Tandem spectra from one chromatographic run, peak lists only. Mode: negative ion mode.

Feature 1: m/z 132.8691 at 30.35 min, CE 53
peak 50.959 / 30; peak 53.193 / 33; peak 53.845 / 34; peak 62.706 / 39; peak 99.965 / 37; peak 100.277 / 43; peak 109.837 / 41; peak 119.694 / 40; peak 132.869 / 100

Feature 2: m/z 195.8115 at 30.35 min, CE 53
peak 60.765 / 29; peak 160.843 / 100; peak 187.298 / 34; peak 189.257 / 32

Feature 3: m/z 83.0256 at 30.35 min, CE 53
peak 51.817 / 38; peak 63.714 / 37; peak 69.144 / 44; peak 83.025 / 100

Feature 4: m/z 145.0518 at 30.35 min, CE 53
peak 63.432 / 83; peak 82.878 / 74; peak 85.390 / 77; peak 85.700 / 85; peak 86.768 / 72; peak 94.097 / 83; peak 96.262 / 73; peak 105.398 / 100; peak 131.758 / 84

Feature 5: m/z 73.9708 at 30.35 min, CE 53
peak 50.966 / 90; peak 55.022 / 100; peak 60.671 / 93

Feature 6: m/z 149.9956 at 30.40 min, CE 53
peak 51.940 / 41; peak 106.006 / 51; peak 131.975 / 39; peak 149.996 / 100

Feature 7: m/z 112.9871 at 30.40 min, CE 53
peak 54.537 / 26; peak 54.619 / 27; peak 65.065 / 38; peak 68.996 / 100; peak 72.516 / 33; peak 91.920 / 30

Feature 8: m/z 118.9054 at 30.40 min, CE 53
peak 52.463 / 84; peak 57.666 / 86; peak 60.065 / 100; peak 66.936 / 75; peak 74.212 / 72; peak 76.759 / 72; peak 84.235 / 80; peak 96.946 / 77

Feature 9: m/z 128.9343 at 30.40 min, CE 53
peak 50.847 / 65; peak 84.944 / 100; peak 90.330 / 74; peak 95.030 / 94; peak 104.102 / 93

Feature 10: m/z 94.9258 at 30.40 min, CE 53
peak 50.144 / 64; peak 56.160 / 63; peak 60.943 / 67; peak 69.204 / 91; peak 69.661 / 76; peak 73.875 / 69; peak 90.200 / 100; peak 92.282 / 67

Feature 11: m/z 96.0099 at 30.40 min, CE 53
peak 50.003 / 59; peak 52.926 / 48; peak 54.376 / 47; peak 57.779 / 58; peak 67.155 / 52; peak 68.014 / 100; peak 78.572 / 54; peak 92.507 / 55

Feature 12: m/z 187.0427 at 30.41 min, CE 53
peak 50.826 / 41; peak 52.676 / 35; peak 53.227 / 38; peak 56.821 / 40; peak 57.239 / 42; peak 58.134 / 43; peak 65.355 / 39; peak 115.022 / 100; peak 187.044 / 65

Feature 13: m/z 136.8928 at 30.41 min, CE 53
peak 70.683 / 100; peak 72.677 / 85; peak 73.344 / 91; peak 94.932 / 97

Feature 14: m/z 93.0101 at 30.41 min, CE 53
peak 55.085 / 35; peak 65.014 / 59; peak 93.010 / 100

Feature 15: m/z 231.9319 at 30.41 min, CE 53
peak 51.401 / 47; peak 60.745 / 50; peak 61.988 / 100; peak 62.672 / 56; peak 62.854 / 64; peak 76.599 / 50; peak 81.635 / 57; peak 89.362 / 56; peak 101.607 / 52; peak 109.120 / 52; peak 134.242 / 68; peak 155.615 / 57; peak 156.707 / 53; peak 162.179 / 51; peak 171.467 / 53

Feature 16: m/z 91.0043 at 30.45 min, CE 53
peak 85.516 / 100

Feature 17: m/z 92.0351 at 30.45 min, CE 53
peak 61.079 / 24; peak 72.553 / 29; peak 84.794 / 26; peak 92.035 / 100

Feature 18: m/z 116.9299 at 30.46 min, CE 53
peak 55.135 / 14; peak 56.367 / 14; peak 67.191 / 14; peak 78.102 / 17; peak 78.754 / 14; peak 85.128 / 15; peak 95.431 / 14; peak 99.927 / 100; peak 116.930 / 86

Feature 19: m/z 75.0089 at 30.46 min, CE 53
peak 58.482 / 26; peak 62.987 / 27; peak 75.009 / 100

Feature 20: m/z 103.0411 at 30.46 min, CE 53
peak 63.937 / 89; peak 66.841 / 82; peak 83.746 / 95; peak 84.982 / 100; peak 90.817 / 87; peak 100.584 / 86

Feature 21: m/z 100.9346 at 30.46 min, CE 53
peak 60.619 / 87; peak 63.268 / 95; peak 81.998 / 89; peak 92.653 / 95; peak 92.921 / 100

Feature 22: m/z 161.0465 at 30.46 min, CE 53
peak 51.214 / 88; peak 57.774 / 97; peak 72.802 / 86; peak 99.943 / 100; peak 101.917 / 91

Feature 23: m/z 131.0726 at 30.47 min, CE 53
peak 61.880 / 56; peak 91.976 / 100; peak 102.494 / 76

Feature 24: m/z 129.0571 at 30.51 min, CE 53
peak 69.343 / 81; peak 71.793 / 85; peak 84.314 / 82; peak 107.965 / 100

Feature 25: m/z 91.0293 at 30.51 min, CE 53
peak 66.175 / 81; peak 70.947 / 81; peak 82.367 / 100

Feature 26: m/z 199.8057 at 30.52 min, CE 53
peak 50.333 / 81; peak 53.862 / 72; peak 63.123 / 79; peak 63.740 / 75; peak 77.392 / 100; peak 80.952 / 85; peak 83.643 / 86; peak 86.434 / 98; peak 98.807 / 93; peak 104.384 / 93

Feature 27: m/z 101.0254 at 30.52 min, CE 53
peak 58.825 / 100; peak 68.680 / 75; peak 69.515 / 72; peak 74.117 / 90; peak 82.309 / 82

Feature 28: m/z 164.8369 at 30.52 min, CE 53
peak 54.144 / 78; peak 56.080 / 81; peak 65.242 / 77; peak 73.992 / 95; peak 85.138 / 86; peak 102.754 / 97; peak 113.060 / 100

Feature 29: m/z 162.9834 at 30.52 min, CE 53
peak 70.899 / 85; peak 75.107 / 100; peak 77.006 / 88

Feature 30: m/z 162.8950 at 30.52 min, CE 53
peak 56.960 / 91; peak 56.998 / 94; peak 92.051 / 100

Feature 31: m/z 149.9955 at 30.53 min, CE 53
peak 64.210 / 78; peak 75.312 / 83; peak 96.563 / 100

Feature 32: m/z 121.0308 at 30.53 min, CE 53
peak 51.926 / 57; peak 53.929 / 69; peak 54.983 / 57; peak 55.896 / 68; peak 57.086 / 66; peak 61.896 / 69; peak 64.052 / 66; peak 75.937 / 64; peak 83.947 / 70; peak 85.085 / 78; peak 86.901 / 75; peak 101.071 / 70; peak 105.059 / 73; peak 107.031 / 65; peak 109.082 / 60; peak 115.141 / 85; peak 119.104 / 75; peak 121.031 / 100

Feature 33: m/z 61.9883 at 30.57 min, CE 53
peak 61.988 / 100

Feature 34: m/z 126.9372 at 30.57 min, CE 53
peak 52.166 / 45; peak 59.931 / 53; peak 78.433 / 59; peak 82.947 / 100; peak 93.905 / 51; peak 109.344 / 57

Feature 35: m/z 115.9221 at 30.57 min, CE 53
peak 51.213 / 87; peak 63.096 / 100; peak 68.449 / 92; peak 68.479 / 84; peak 85.938 / 92; peak 96.637 / 97; peak 96.770 / 89

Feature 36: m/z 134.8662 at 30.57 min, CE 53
peak 62.306 / 16; peak 69.812 / 18; peak 84.053 / 18; peak 134.866 / 100

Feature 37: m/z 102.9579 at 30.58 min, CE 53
peak 56.291 / 69; peak 56.560 / 56; peak 57.035 / 60; peak 57.603 / 68; peak 57.834 / 59; peak 61.016 / 78; peak 62.851 / 71; peak 91.974 / 100

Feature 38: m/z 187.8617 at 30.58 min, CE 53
peak 59.064 / 73; peak 79.914 / 84; peak 111.140 / 95; peak 183.820 / 100

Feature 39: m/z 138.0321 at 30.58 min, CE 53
peak 54.290 / 41; peak 60.165 / 40; peak 62.087 / 41; peak 62.980 / 37; peak 70.115 / 42; peak 78.289 / 42; peak 91.974 / 100; peak 106.676 / 44; peak 111.626 / 46

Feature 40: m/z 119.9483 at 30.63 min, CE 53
peak 50.958 / 6; peak 61.988 / 100; peak 69.321 / 6

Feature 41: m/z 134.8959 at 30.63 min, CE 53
peak 99.927 / 52; peak 118.999 / 28; peak 134.896 / 100

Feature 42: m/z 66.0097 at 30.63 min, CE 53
peak 53.569 / 6; peak 55.733 / 6; peak 60.682 / 6; peak 66.010 / 100

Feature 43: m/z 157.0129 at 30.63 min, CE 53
peak 56.726 / 66; peak 57.620 / 65; peak 59.437 / 78; peak 67.228 / 75; peak 80.166 / 80; peak 82.593 / 93; peak 89.025 / 100; peak 117.941 / 81; peak 128.032 / 83

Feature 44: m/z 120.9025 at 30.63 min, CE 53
peak 52.982 / 78; peak 70.197 / 77; peak 70.256 / 97; peak 76.683 / 94; peak 78.218 / 92; peak 83.538 / 83; peak 85.069 / 93; peak 91.974 / 82; peak 97.323 / 78; peak 102.554 / 78; peak 107.738 / 100

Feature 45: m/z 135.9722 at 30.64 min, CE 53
peak 57.829 / 96; peak 62.174 / 86; peak 70.408 / 97; peak 101.192 / 100

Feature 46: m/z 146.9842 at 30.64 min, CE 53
peak 61.988 / 100

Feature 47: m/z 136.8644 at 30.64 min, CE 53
peak 55.182 / 64; peak 136.864 / 100

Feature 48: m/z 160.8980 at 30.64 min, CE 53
peak 64.997 / 77; peak 66.038 / 67; peak 131.116 / 100

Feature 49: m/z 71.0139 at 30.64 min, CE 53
peak 61.787 / 100

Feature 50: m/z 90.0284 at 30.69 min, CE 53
peak 51.893 / 15; peak 90.028 / 100

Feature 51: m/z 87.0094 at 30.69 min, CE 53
peak 51.167 / 79; peak 55.857 / 77; peak 56.950 / 79; peak 57.433 / 81; peak 66.818 / 83; peak 84.211 / 100

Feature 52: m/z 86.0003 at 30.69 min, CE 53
peak 66.586 / 25; peak 67.322 / 29; peak 69.614 / 31; peak 80.338 / 30; peak 86.000 / 100

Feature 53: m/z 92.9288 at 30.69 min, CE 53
peak 65.014 / 100; peak 81.082 / 68; peak 92.929 / 99

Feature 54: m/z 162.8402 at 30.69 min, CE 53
peak 64.437 / 93; peak 72.399 / 98; peak 82.820 / 96; peak 103.371 / 89; peak 107.377 / 87; peak 130.557 / 100

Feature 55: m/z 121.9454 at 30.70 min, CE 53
peak 61.988 / 100; peak 69.465 / 21; peak 70.776 / 20; peak 81.592 / 19; peak 87.664 / 18; peak 88.273 / 19; peak 103.173 / 19

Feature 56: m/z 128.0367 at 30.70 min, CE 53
peak 57.647 / 82; peak 58.211 / 93; peak 71.885 / 87; peak 76.026 / 90; peak 78.940 / 100

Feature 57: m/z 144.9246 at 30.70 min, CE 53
peak 59.404 / 74; peak 59.453 / 91; peak 60.263 / 78; peak 73.735 / 89; peak 81.795 / 84; peak 83.234 / 100

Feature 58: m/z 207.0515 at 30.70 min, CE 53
peak 56.114 / 76; peak 61.147 / 88; peak 80.119 / 85; peak 152.965 / 100

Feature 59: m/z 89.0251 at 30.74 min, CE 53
peak 71.014 / 3; peak 76.983 / 1; peak 87.009 / 2; peak 89.025 / 100

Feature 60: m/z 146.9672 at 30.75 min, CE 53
peak 61.988 / 100

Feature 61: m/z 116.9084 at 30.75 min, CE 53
peak 60.016 / 29; peak 74.370 / 27; peak 77.237 / 29; peak 96.449 / 27; peak 99.927 / 100

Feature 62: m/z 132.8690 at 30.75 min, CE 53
peak 55.642 / 23; peak 62.057 / 22; peak 66.644 / 23; peak 80.501 / 26; peak 110.664 / 26; peak 112.562 / 26; peak 121.313 / 23; peak 132.869 / 100

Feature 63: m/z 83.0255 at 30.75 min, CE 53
peak 50.121 / 27; peak 52.993 / 33; peak 69.204 / 35; peak 83.026 / 100

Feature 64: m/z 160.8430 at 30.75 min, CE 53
peak 56.823 / 75; peak 57.433 / 71; peak 79.556 / 75; peak 83.837 / 74; peak 117.131 / 100

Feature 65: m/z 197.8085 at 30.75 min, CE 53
peak 132.830 / 50; peak 134.029 / 48; peak 162.841 / 100; peak 197.810 / 95

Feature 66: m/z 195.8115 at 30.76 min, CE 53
peak 58.939 / 50; peak 77.098 / 54; peak 160.843 / 100; peak 178.990 / 66

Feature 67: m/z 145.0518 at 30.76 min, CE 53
peak 67.375 / 94; peak 90.751 / 100; peak 104.338 / 98

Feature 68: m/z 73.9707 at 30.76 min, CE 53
peak 50.146 / 88; peak 52.060 / 88; peak 52.413 / 86; peak 52.861 / 78; peak 55.014 / 84; peak 56.023 / 100; peak 61.642 / 80; peak 62.125 / 82; peak 63.256 / 85; peak 63.552 / 87; peak 63.666 / 82; peak 63.845 / 83; peak 66.418 / 93; peak 66.466 / 93; peak 67.059 / 86; peak 70.657 / 98; peak 71.041 / 82; peak 71.049 / 91

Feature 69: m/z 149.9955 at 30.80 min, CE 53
peak 51.717 / 72; peak 70.067 / 75; peak 74.040 / 84; peak 80.039 / 90; peak 86.228 / 80; peak 103.318 / 100; peak 120.251 / 97

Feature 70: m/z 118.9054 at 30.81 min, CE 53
peak 56.542 / 76; peak 57.389 / 91; peak 62.937 / 76; peak 67.361 / 79; peak 69.879 / 82; peak 79.713 / 83; peak 80.702 / 79; peak 82.681 / 100

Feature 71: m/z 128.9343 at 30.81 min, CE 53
peak 68.258 / 82; peak 92.625 / 100; peak 98.368 / 94

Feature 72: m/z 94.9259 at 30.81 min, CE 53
peak 55.342 / 85; peak 55.755 / 85; peak 57.758 / 100; peak 58.070 / 90; peak 58.106 / 88; peak 70.203 / 98; peak 70.887 / 91; peak 79.606 / 88; peak 89.328 / 87

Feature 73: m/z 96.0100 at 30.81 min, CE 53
peak 50.003 / 69; peak 55.000 / 43; peak 57.977 / 42; peak 68.014 / 100; peak 75.914 / 44; peak 91.975 / 59

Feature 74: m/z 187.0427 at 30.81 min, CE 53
peak 115.022 / 100; peak 187.044 / 79

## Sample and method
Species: Rattus norvegicus
Acquired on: Thermo Q Exactive Orbitrap
Preparation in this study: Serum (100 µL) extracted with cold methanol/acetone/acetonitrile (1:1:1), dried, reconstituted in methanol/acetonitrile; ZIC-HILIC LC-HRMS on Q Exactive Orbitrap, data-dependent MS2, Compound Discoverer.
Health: control (group housed)
Treatment: vehicle (saline)
Material: serum
Time: 3 weeks treatment
Run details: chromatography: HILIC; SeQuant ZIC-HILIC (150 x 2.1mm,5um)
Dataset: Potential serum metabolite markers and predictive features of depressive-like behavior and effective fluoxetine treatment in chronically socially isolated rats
